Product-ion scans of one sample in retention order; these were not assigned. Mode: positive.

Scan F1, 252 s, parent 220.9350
strong (>30%): 90.977 119.049 178.123
medium (5-30%): 163.039 163.077 91.055 135.046
weak (<5%): 199.999 174.986 176.982 107.086 111.969 180.066

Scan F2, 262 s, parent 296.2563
strong (>30%): 232.928 250.939 296.256
medium (5-30%): 204.934 84.960 214.918 176.938 158.928 222.944 279.236 186.923 95.086 195.141 81.071 232.907 109.103 121.103
weak (<5%): 194.952 123.118 133.066 133.102 135.118 113.097 233.935

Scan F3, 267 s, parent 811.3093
strong (>30%): 425.136
medium (5-30%): 426.138 147.044 184.076
weak (<5%): 427.144 736.445 471.828 537.076 621.156 239.026 259.977 640.048 179.995 171.093

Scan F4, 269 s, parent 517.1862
strong (>30%): 147.044
medium (5-30%): 353.139 119.049 137.061 321.117 261.095 354.146
weak (<5%): 148.049 338.120 293.121 306.092 80.949 230.092 322.128 385.725 91.055

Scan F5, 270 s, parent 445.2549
strong (>30%): 133.065 188.143 105.070
medium (5-30%): 335.257 377.131 189.146 400.149
weak (<5%): 161.134 113.001 81.071 119.087 177.035 123.118 206.156 109.102 169.027 368.212 95.086 129.056 243.215 79.055 261.224 121.102 341.402 318.290 171.118

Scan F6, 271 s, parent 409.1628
strong (>30%): 409.163
medium (5-30%): 337.210 319.198 80.949
weak (<5%): 90.977 86.097 232.931 110.003 161.050

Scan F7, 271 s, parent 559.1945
strong (>30%): 131.049 163.075 161.060
medium (5-30%): 137.061 132.054 233.082 185.060 164.080 133.066
weak (<5%): 147.045 288.925 179.072 162.065 220.938 105.071 375.252 103.055 391.152 193.087 386.838

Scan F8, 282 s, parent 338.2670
strong (>30%): 338.266
medium (5-30%): 322.347 138.050 232.933
weak (<5%): 250.942 123.118 204.936 191.862 145.070 83.942

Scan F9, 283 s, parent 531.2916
strong (>30%): 214.159 131.086
medium (5-30%): 144.083 215.162 132.094 117.071
weak (<5%): 454.251 143.018 197.134 98.097 147.046 105.071 129.071 283.319 197.985

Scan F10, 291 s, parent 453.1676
strong (>30%): 453.167
weak (<5%): 413.271

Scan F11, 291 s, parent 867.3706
strong (>30%): 453.168
medium (5-30%): 454.170 140.068 437.203
weak (<5%): 455.178 184.076 438.206 556.494 147.045

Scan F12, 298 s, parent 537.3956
strong (>30%): 537.395
weak (<5%): 184.076 169.003 109.102 91.907

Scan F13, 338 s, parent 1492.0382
strong (>30%): 184.073
medium (5-30%): 146.982 86.097 780.551 782.567 125.000
weak (<5%): 781.554 597.486 721.479 185.077 81.070 95.086 598.489 804.552 722.483

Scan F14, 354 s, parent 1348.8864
strong (>30%): 685.436 686.439
medium (5-30%): 687.443 495.265 439.203 575.504 551.328 607.389
weak (<5%): 685.327 383.149 663.467 685.272 496.275

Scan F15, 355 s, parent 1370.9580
strong (>30%): 495.266 663.454 607.391 551.328 664.457 439.203 496.269
medium (5-30%): 608.394 552.332 383.140 440.207 665.460 708.512 327.076 497.272
weak (<5%): 609.397 384.144 709.508 553.334 597.483

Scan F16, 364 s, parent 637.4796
strong (>30%): 269.149 223.144 177.055 423.285 381.275 311.159 251.139 577.458 178.058 465.332 363.264
medium (5-30%): 637.478 205.134 424.288 353.207 553.420 441.296 177.141 382.278 145.028 578.457 224.147 395.289 270.154 466.335 283.165 335.197 329.171

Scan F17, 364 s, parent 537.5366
strong (>30%): 282.283 281.295
medium (5-30%): 283.281 299.305 537.534 300.308
weak (<5%): 282.249

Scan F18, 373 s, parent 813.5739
strong (>30%): 535.270 813.569 536.274
medium (5-30%): 534.262 184.073 177.055 102.068 117.091 124.082 435.262 80.055 507.287 146.096 168.109 178.061 101.072 447.225 133.087 535.190
weak (<5%): 87.044 461.238 462.245 89.060 145.030 177.114 86.097 175.135 109.102

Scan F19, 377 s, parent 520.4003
strong (>30%): 250.143 520.402 191.107
medium (5-30%): 278.139 232.134 251.151 190.125 149.098 296.152 250.120 408.281 233.138
weak (<5%): 163.113 177.057 208.136

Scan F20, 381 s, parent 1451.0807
strong (>30%): 736.534 737.538
medium (5-30%): 738.552 184.074
weak (<5%): 262.256 95.086 740.419 81.070 1058.008 483.323 516.285 306.282 1119.342

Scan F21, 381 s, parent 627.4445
strong (>30%): 627.445
weak (<5%): 355.072 285.013 91.058 299.066 356.074 89.060 318.013 223.067 167.056 259.840 80.055 76.057 152.993

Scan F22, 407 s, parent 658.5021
strong (>30%): 658.502
medium (5-30%): 546.376 434.251 227.092 547.381
weak (<5%): 124.082 89.060 117.092 133.087 102.069 190.122 322.132 146.095 168.109 109.102 435.261 80.055 416.248 87.045 548.390 153.093 181.087 177.114 225.078 447.350 209.082 228.099 153.045

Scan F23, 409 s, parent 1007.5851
strong (>30%): 939.601 940.604
medium (5-30%): 683.373 406.192 941.632 659.372 421.139
weak (<5%): 646.315 405.143 805.631 693.044 302.852 85.029 258.260 213.950 81.071

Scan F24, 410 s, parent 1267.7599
strong (>30%): 219.175 1200.781 1199.773
medium (5-30%): 1201.801 203.146 220.181 996.053 1115.804 555.931 1076.196
weak (<5%): 178.150 81.052

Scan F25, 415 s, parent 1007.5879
strong (>30%): 939.602 940.605
medium (5-30%): 683.366 941.598 659.372 684.377 405.145 347.098 97.030
weak (<5%): 660.374 521.312 497.313 95.086 85.029 748.098 81.070 299.193 146.983 302.714 330.367 100.850 153.950 95.942

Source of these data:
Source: Zea mays with Bacillus subtilis
Instrument: Q-Exactive
Preparation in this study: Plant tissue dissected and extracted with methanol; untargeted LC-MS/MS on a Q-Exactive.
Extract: methanol
Treatment: Bacillus subtilis inoculation
Material: corn plant tissue
Data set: Corn-Bacillus Interaction V
